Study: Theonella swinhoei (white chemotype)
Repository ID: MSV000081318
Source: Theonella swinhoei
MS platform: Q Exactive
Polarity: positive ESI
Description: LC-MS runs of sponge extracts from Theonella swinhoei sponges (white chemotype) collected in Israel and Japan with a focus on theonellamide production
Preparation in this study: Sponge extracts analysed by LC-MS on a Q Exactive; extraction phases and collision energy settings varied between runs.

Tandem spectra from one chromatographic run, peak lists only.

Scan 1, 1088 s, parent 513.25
strong (>30%): 113.0601 171.1380
medium (5-30%): 114.0634 133.0861 167.0706 169.1011 172.1413 173.0595 175.0755 247.1117

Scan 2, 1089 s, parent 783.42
strong (>30%): 169.1012 173.0599 175.0758 255.1382 301.1438 345.1697
medium (5-30%): 167.0707 177.1123 215.1069 227.1434

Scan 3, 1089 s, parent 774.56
strong (>30%): 173.0600 175.0758 536.4166 580.4427 624.4688 668.4949 756.5478 774.5579
medium (5-30%): 167.0708 492.3898

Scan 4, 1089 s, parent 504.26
strong (>30%): 105.0339 113.0601 173.0598
medium (5-30%): 114.0634 125.0000 133.0861 167.0702 174.0633 247.1116 265.1219

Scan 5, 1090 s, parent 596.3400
strong (>30%): 133.0861 227.2005
medium (5-30%): 167.0704 173.0598 175.0756 177.1123 197.1171 228.2039 239.1276 580.4418

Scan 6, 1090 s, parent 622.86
strong (>30%): 133.0860 173.0598 175.0755 255.1381
medium (5-30%): 167.0705 169.1011 177.1121 179.1066 197.1169 239.1272

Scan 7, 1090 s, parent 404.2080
strong (>30%): 105.0703 121.0651
medium (5-30%): 69.0343 93.0705 106.0736 111.0445 129.0549 147.0652 149.0233
weak (<5%): 122.0684

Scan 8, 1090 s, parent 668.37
strong (>30%): 113.0601
medium (5-30%): 105.0340 114.0634 133.0861 173.0598 175.0755 219.1014 239.1272 255.1379
weak (<5%): 167.0704

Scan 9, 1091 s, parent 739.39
strong (>30%): 167.0704 169.1011 173.0599 175.0758 177.1124 239.1281 241.1429 255.1381 301.1441 345.1695

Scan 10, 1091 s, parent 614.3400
strong (>30%): 227.2005
medium (5-30%): 133.0861 173.0598 228.2039
weak (<5%): 167.0705 175.0757 177.1124

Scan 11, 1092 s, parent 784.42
strong (>30%): 167.0708 169.1012 173.0600 175.0757 177.1124 239.1279 255.1383 301.1440 345.1696
medium (5-30%): 241.1429

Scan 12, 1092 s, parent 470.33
strong (>30%): 113.0601 171.1380
medium (5-30%): 105.0340 133.0861 172.1413 173.0598 175.0755 247.1118 248.1151
weak (<5%): 227.2005

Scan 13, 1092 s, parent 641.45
strong (>30%): 133.0861 173.0599 175.0756 227.2006 624.4684
medium (5-30%): 167.0704 177.1124 197.1173 228.2040 239.1277

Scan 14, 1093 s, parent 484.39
strong (>30%): 105.0340 113.0601 133.0861
medium (5-30%): 114.0633 167.0704 173.0596 175.0754 177.1124 197.1172 227.2006

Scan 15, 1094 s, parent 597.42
strong (>30%): 227.2006
medium (5-30%): 133.0861 167.0706 169.1009 173.0598 175.0756 177.1125 197.1175 228.2039 580.4419

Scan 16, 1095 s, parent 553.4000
strong (>30%): 227.2007
medium (5-30%): 133.0861 167.0705 173.0598 175.0756 228.2041
weak (<5%): 169.1016 177.1126 197.1176 536.4161

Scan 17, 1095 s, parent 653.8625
strong (>30%): 113.0601
medium (5-30%): 105.0340 114.0634 133.0861 173.0599 175.0755
weak (<5%): 167.0706 169.1010 239.1271 241.1429

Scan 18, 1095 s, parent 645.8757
strong (>30%): 113.0601
medium (5-30%): 105.0340 114.0633 133.0861 173.0598 175.0755
weak (<5%): 167.0703 171.1380 367.2113

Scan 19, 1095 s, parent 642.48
strong (>30%): 133.0862 173.0600 175.0756 227.2007 624.4687 642.4789
medium (5-30%): 167.0703 177.1122 179.1067 239.1276

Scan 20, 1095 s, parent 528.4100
strong (>30%): 113.0601 227.2006
medium (5-30%): 114.0635 133.0861 167.0705 173.0598 175.0756 177.1122 228.2040 239.1276

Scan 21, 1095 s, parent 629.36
strong (>30%): 133.0862 167.0706 173.0599 175.0756
medium (5-30%): 169.1011 197.1170 199.1693 239.1273 241.1425 367.2122

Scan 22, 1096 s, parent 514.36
strong (>30%): 113.0602 171.1381
medium (5-30%): 133.0862 167.0707 169.1013 172.1415 173.0597 175.0755 177.1124 215.0706

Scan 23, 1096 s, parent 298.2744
strong (>30%): 57.0708 69.0707 71.0863 81.0706 83.0862 89.0604 95.0862 97.1018 105.0340 109.1016

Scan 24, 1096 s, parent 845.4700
strong (>30%): 175.0759 177.1122 211.1485 237.1286 239.1276 241.1428 255.1384 301.1444 327.1587 345.1699

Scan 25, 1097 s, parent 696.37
strong (>30%): 173.0599 175.0757 241.1430 255.1381
medium (5-30%): 167.0704 177.1129 179.1068 197.1174 219.1015 239.1277

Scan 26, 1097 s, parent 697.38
strong (>30%): 167.0704 173.0599 175.0757 177.1124 179.1067 197.1173 219.1017 241.1428 255.1381
medium (5-30%): 169.1012

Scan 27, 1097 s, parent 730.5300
strong (>30%): 173.0600 492.3900 536.4165 580.4425 712.5211 730.5317
medium (5-30%): 167.0708 175.0758 624.4688 713.5247

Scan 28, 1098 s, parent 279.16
strong (>30%): 149.0233 160.9895 179.0001
medium (5-30%): 118.9428 136.9532 150.0267 180.0025
weak (<5%): 105.0339 177.0051

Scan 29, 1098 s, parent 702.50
strong (>30%): 173.0600 227.2007
medium (5-30%): 167.0708 169.1012 175.0758 177.1124 179.1068 197.1175 228.2041 239.1280

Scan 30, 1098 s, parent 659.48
strong (>30%): 227.2007
medium (5-30%): 167.0707 169.1011 173.0599 175.0757 177.1125 179.1067 197.1175 228.2039 239.1279

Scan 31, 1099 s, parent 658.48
strong (>30%): 227.2007
medium (5-30%): 167.0705 169.1011 173.0599 175.0757 177.1125 179.1067 197.1175 228.2040 239.1280

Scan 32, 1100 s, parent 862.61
strong (>30%): 219.1013 239.1275 241.1427 367.2122 580.4423 624.4690 668.4946 712.5211 844.5995 862.6100

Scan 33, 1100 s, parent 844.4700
strong (>30%): 175.0757 177.1124 211.1483 237.1282 239.1277 241.1424 255.1381 301.1440 327.1591 345.1698

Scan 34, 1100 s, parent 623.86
strong (>30%): 133.0861 173.0598 175.0756 209.1324 239.1267 255.1380
medium (5-30%): 167.0704 169.1008 177.1132 179.1067

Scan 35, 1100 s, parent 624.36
strong (>30%): 133.0860 173.0597 175.0755 209.1323 239.1268 255.1379
medium (5-30%): 167.0704 177.1132 179.1065 197.1172

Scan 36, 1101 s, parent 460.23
strong (>30%): 113.0601 173.0598 359.0282
medium (5-30%): 105.0339 125.0000 133.0861 167.0556 174.0631 247.1118 265.1221

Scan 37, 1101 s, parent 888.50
strong (>30%): 133.0861 173.0598
medium (5-30%): 167.0704 169.1012 175.0757 177.1124 211.1483 239.1281 241.1425 255.1383

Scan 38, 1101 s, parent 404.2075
strong (>30%): 105.0703 121.0651
medium (5-30%): 69.0343 93.0705 106.0736 111.0445 122.0684 129.0549 147.0653
weak (<5%): 149.0234

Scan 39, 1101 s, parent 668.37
strong (>30%): 105.0340 113.0601
medium (5-30%): 133.0861 173.0598 175.0755 179.1066 197.1171 219.1015 241.1432 255.1379

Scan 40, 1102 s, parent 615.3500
strong (>30%): 227.2005
medium (5-30%): 133.0860 173.0597 228.2038
weak (<5%): 167.0705 175.0757 177.1130

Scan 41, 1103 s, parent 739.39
strong (>30%): 167.0704 169.1012 173.0600 175.0758 239.1280 255.1383 301.1441 345.1699
medium (5-30%): 177.1124 197.1174

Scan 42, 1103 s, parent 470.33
strong (>30%): 113.0601 171.1380
medium (5-30%): 105.0340 133.0861 172.1413 173.0597 215.0704 227.2005
weak (<5%): 169.1014 175.0757

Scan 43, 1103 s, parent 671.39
strong (>30%): 173.0599 175.0755 197.1171 219.1016 241.1432
medium (5-30%): 151.1118 167.0706 177.1124 179.1067 239.1277

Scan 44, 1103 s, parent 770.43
strong (>30%): 167.0709 173.0600 175.0759 177.1124 239.1280
medium (5-30%): 169.1012 179.1068 195.0808 197.1175 241.1427

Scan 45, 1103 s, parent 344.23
strong (>30%): 98.9847 174.9922
medium (5-30%): 89.0603 133.0861 176.9891
weak (<5%): 177.1122 251.0000

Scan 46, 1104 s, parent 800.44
strong (>30%): 173.0598 255.1381 301.1436 345.1694
medium (5-30%): 167.0707 169.1012 175.0757 211.1483 239.1276 327.1591

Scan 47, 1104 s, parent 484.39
strong (>30%): 113.0601 133.0861
medium (5-30%): 105.0340 114.0634 167.0704 173.0593 175.0753 177.1124 197.1174 227.2005

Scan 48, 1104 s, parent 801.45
strong (>30%): 173.0599 255.1382 301.1433
medium (5-30%): 167.0708 169.1012 175.0757 211.1483 327.1591 345.1697 413.2669

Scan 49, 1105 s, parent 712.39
strong (>30%): 169.1012 173.0599 175.0756 211.1483 255.1381 273.1490 301.1435 345.1697
medium (5-30%): 215.1068 237.1276

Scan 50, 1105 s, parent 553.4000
strong (>30%): 227.2006
medium (5-30%): 133.0861 167.0705 173.0598 175.0756 228.2041 241.1799
weak (<5%): 177.1130 285.1118 536.4169

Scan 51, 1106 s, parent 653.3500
strong (>30%): 105.0340 113.0601
medium (5-30%): 114.0633 133.0860 173.0597 175.0755 197.1174 241.1431 255.1379
weak (<5%): 179.1066

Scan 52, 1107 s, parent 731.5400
strong (>30%): 167.0709 173.0601 175.0759 239.1281 492.3901 536.4166 580.4429 712.5214 713.5247 731.5350

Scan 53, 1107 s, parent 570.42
strong (>30%): 227.2005
medium (5-30%): 133.0860 228.2039
weak (<5%): 173.0598

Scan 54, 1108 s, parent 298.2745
strong (>30%): 57.0707 69.0706 71.0863 81.0705 83.0861 89.0603 95.0861 97.1017 105.0339 109.1016

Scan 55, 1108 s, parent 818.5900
strong (>30%): 173.0599 175.0757 536.4163 580.4424 624.4684 668.4948 800.5734 818.5841
medium (5-30%): 239.1279 712.5212

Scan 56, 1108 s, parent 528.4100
strong (>30%): 113.0602 227.2007
medium (5-30%): 133.0862 173.0598 175.0756 228.2040
weak (<5%): 114.0635 167.0706 177.1127 197.1174

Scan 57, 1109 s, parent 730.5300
strong (>30%): 173.0599 492.3898 536.4164 580.4424 712.5208 730.5314
medium (5-30%): 167.0708 175.0757 624.4686 713.5241

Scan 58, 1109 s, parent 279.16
strong (>30%): 149.0234 160.9895 179.0001
medium (5-30%): 118.9428 136.9532 150.0267 180.0026
weak (<5%): 105.0339 177.0049 197.0107

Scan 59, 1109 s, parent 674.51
strong (>30%): 167.0705 169.1011 173.0599 175.0757 177.1125 239.1279
medium (5-30%): 179.1067 197.1175 241.1426 285.1117

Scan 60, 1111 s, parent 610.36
strong (>30%): 133.0861 173.0599 175.0755 285.0096 355.0699
medium (5-30%): 167.0704 177.1133 179.1066 197.1173 241.1434

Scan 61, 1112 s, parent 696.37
strong (>30%): 169.1012 173.0599 175.0757 255.1379 301.1436 345.1698
medium (5-30%): 167.0703 215.1068 227.1432 239.1277

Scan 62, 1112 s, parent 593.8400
strong (>30%): 133.0861 167.0702 173.0598 175.0756 285.0095
medium (5-30%): 169.1011 177.1122 179.1067 299.0617 355.0697

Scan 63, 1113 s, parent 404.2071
strong (>30%): 105.0703 121.0651
medium (5-30%): 69.0343 93.0704 106.0736 111.0444 122.0684 129.0548 147.0652 149.0234

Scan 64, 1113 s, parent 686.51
strong (>30%): 173.0599 175.0757 227.2006 448.3634 492.3899 668.4947 686.5051
medium (5-30%): 167.0706 239.1278 669.4980

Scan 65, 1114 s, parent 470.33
strong (>30%): 113.0601 171.1380
medium (5-30%): 105.0340 133.0861 169.1013 172.1413 173.0597 211.1482 227.2005
weak (<5%): 175.0756

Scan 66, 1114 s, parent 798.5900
strong (>30%): 167.0342 167.0710 169.1013 173.0600 175.0759 177.1125 211.1485 239.1281 255.1382
medium (5-30%): 241.1431

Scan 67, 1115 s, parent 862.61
strong (>30%): 239.1277 580.4427 624.4689 668.4951 712.5212 844.6002 862.6107
medium (5-30%): 241.1424 536.4164 756.5472

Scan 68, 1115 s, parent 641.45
strong (>30%): 133.0861 173.0599 227.2006 624.4685
medium (5-30%): 167.0703 169.1011 175.0756 177.1124 228.2041 239.1277

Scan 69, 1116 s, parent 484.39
strong (>30%): 105.0340 113.0601 133.0861 227.2006
medium (5-30%): 114.0634 167.0705 173.0597 175.0755 177.1123 228.2040

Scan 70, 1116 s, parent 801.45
strong (>30%): 167.0704 169.1012 173.0600 175.0758 177.1124 211.1484 241.1430 255.1382 301.1431 413.2668

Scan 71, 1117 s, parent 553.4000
strong (>30%): 227.2006
medium (5-30%): 133.0861 167.0707 173.0598 175.0755 228.2039 536.4157
weak (<5%): 169.1010 177.1125 239.1278

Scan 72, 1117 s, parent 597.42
strong (>30%): 133.0861 227.2007
medium (5-30%): 167.0706 169.1011 173.0599 175.0757 177.1123 197.1173 228.2040 580.4422

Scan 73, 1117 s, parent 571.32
strong (>30%): 227.2005
medium (5-30%): 133.0861 228.2039
weak (<5%): 173.0597

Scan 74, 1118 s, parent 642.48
strong (>30%): 133.0862 173.0600 175.0757 227.2007 624.4686 642.4791
medium (5-30%): 167.0708 169.1012 239.1278 448.3634

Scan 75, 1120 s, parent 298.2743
strong (>30%): 57.0708 67.0550 69.0707 71.0863 81.0705 83.0862 89.0603 95.0861 97.1017 109.1016

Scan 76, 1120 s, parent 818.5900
strong (>30%): 173.0599 175.0757 536.4163 580.4424 624.4685 668.4946 712.5208 800.5734 818.5838
medium (5-30%): 177.1123

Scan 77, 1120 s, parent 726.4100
strong (>30%): 167.0709 173.0600 175.0759 177.1124 239.1281
medium (5-30%): 169.1012 179.1068 197.1175 241.1424 321.1491

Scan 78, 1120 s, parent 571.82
strong (>30%): 227.2006
medium (5-30%): 133.0861 228.2039
weak (<5%): 173.0599

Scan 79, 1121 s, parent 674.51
strong (>30%): 167.0708 169.1012 173.0600 175.0758 177.1124 179.1067 239.1280
medium (5-30%): 197.1175 241.1437 285.1118

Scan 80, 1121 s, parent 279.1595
strong (>30%): 118.9429 136.9532 149.0233 160.9895 179.0001
medium (5-30%): 57.0707 90.9483 150.0266 180.0024
weak (<5%): 177.0050

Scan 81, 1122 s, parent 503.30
strong (>30%): 113.0601 133.0860
medium (5-30%): 105.0339 114.0634 125.0000 169.0260 169.1010 173.0596 175.0754 177.1124

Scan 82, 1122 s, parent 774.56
strong (>30%): 173.0600 536.4163 580.4424 624.4686 756.5472 774.5577
medium (5-30%): 175.0758 492.3898 668.4948 757.5509

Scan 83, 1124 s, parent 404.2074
strong (>30%): 105.0703 121.0651
medium (5-30%): 69.0343 93.0704 106.0736 111.0445 129.0548 147.0652 149.0233
weak (<5%): 122.0684

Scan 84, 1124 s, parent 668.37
strong (>30%): 169.1011 173.0598 255.1378 273.1488 301.1433 345.1694
medium (5-30%): 151.1118 211.1481 215.1067 302.1467

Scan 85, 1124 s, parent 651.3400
strong (>30%): 169.1012 173.0599 175.0756 255.1380 301.1442
medium (5-30%): 151.1118 167.0704 177.1123 239.1275 345.1701

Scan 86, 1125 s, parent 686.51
strong (>30%): 173.0599 175.0756 227.2006 448.3632 492.3895 668.4946 686.5050
medium (5-30%): 167.0705 239.1276 669.4981

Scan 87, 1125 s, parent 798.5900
strong (>30%): 167.0341 169.1012 173.0599 175.0757 211.1483 237.1280 255.1380 273.1493 301.1439 345.1696

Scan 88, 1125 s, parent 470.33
strong (>30%): 113.0601 171.1379
medium (5-30%): 105.0339 133.0860 172.1412 173.0595 227.2003
weak (<5%): 175.0753

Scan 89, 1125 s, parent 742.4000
strong (>30%): 167.0705 169.1013 173.0601 175.0759 177.1125 179.1068 197.0966 217.0862 239.1283 241.1439

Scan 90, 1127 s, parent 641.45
strong (>30%): 133.0861 173.0599 175.0756 227.2006 624.4684
medium (5-30%): 167.0707 177.1121 179.1067 239.1274 448.3632

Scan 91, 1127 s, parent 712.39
strong (>30%): 173.0599 255.1382 301.1437
medium (5-30%): 167.0704 169.1012 175.0757 177.1124 211.1482 239.1276 345.1694

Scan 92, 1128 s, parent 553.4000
strong (>30%): 227.2006
medium (5-30%): 133.0861 173.0598 175.0755 228.2039 536.4161
weak (<5%): 167.0706 169.1010 177.1125 179.1067

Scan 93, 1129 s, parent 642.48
strong (>30%): 133.0862 173.0599 175.0757 227.2007 624.4688 642.4792
medium (5-30%): 149.0599 167.0704 239.1278 448.3635

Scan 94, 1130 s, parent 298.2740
strong (>30%): 57.0707 69.0706 71.0863 81.0705 83.0861 89.0603 95.0860 97.1017 109.1015 123.1171

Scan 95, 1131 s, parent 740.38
strong (>30%): 167.0705 169.1013 173.0601 175.0758 177.1124 195.0809 197.0966 239.1282 285.1121
medium (5-30%): 241.1438

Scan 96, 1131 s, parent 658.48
strong (>30%): 227.2006
medium (5-30%): 167.0706 173.0599 175.0756 177.1125 179.1066 197.1175 228.2040 239.1278
weak (<5%): 169.1010

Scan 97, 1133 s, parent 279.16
strong (>30%): 149.0233 160.9895 179.0001
medium (5-30%): 118.9428 136.9532 150.0266 180.0025
weak (<5%): 177.0050 197.0107

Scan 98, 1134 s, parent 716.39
strong (>30%): 167.0708 173.0600 175.0758 217.0862
medium (5-30%): 169.1012 177.1124 179.1068 219.1016 239.1280 241.1426

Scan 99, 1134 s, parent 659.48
strong (>30%): 227.2005
medium (5-30%): 167.0705 169.1010 173.0598 175.0755 177.1124 179.1066 197.1173 228.2038 239.1276

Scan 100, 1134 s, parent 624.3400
strong (>30%): 133.0861 167.0703 169.1010 173.0598 175.0756 255.1380 301.1439
medium (5-30%): 177.1123 211.1483 239.1279

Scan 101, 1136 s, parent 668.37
strong (>30%): 167.0703 169.1011 173.0599 175.0756 211.1482 239.1276 255.1380 359.0284
medium (5-30%): 197.1173 301.1441

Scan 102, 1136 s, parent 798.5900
strong (>30%): 167.0342 167.0704 169.1013 173.0600 175.0757 211.1483 237.1282 255.1382
medium (5-30%): 283.1709 327.1599

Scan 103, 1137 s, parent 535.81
strong (>30%): 113.0601
medium (5-30%): 114.0633 133.0861 167.0555 173.0597 175.0754 299.0616 300.0620 344.9763
weak (<5%): 167.0701

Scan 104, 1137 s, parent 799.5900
strong (>30%): 169.1012 173.0598 211.1482 255.1380
medium (5-30%): 167.0340 167.0704 175.0757 237.1279 283.1700 327.1592

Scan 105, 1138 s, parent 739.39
strong (>30%): 167.0704 169.1012 173.0600 175.0757 177.1124 195.0808 239.1280 255.1384 285.1118
medium (5-30%): 241.1423

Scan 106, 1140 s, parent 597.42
strong (>30%): 133.0860 227.2004
medium (5-30%): 167.0704 169.1010 173.0597 175.0755 177.1122 228.2038 239.1275 580.4426

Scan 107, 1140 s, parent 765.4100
strong (>30%): 167.0704 169.1013 173.0599 175.0757 177.1124 179.1068 195.0808 211.1483 239.1281 285.1117

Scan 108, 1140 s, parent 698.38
strong (>30%): 113.0601
medium (5-30%): 105.0339 114.0631 133.0860 173.0598 175.0755
weak (<5%): 167.0702 169.1010 195.0806 197.0962

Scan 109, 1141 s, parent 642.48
strong (>30%): 133.0862 173.0599 175.0757 227.2006 239.1276 624.4685 642.4790
medium (5-30%): 167.0708 197.1173 448.3632

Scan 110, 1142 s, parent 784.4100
strong (>30%): 167.0704 169.1012 173.0599 175.0757 177.1123 195.0808 211.1483 239.1063 239.1281 285.1119

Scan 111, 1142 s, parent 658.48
strong (>30%): 227.2006
medium (5-30%): 167.0704 169.1011 173.0598 175.0756 177.1124 179.1066 197.1174 228.2039 239.1278

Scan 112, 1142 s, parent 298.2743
strong (>30%): 57.0707 67.0550 69.0707 71.0863 81.0705 83.0862 89.0603 95.0861 97.1017 109.1016

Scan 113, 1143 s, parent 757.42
strong (>30%): 167.0704 169.1011 173.0598 175.0755 177.1123 211.1481 239.1276 255.1380
medium (5-30%): 179.1065 241.1425

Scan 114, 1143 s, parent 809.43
strong (>30%): 167.0704 169.1012 173.0599 175.0757 177.1124 211.1483 239.1277
medium (5-30%): 179.1066 197.1173 241.1419

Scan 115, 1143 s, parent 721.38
strong (>30%): 113.0601
medium (5-30%): 105.0340 114.0632 133.0861 167.0707 169.1010 173.0598 175.0755
weak (<5%): 177.1122 211.1481

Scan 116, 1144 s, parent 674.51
strong (>30%): 167.0708 173.0598 175.0756 217.0859
medium (5-30%): 169.1011 177.1122 179.1066 197.1172 239.1274 241.1424

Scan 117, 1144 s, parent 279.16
strong (>30%): 149.0233 160.9895 179.0001
medium (5-30%): 118.9428 136.9532 150.0267 180.0026
weak (<5%): 95.0861 177.0050 259.1115

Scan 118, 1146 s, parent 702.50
strong (>30%): 173.0599 227.2006
medium (5-30%): 167.0707 169.1011 175.0757 177.1124 179.1066 228.2040 239.1280 702.5001
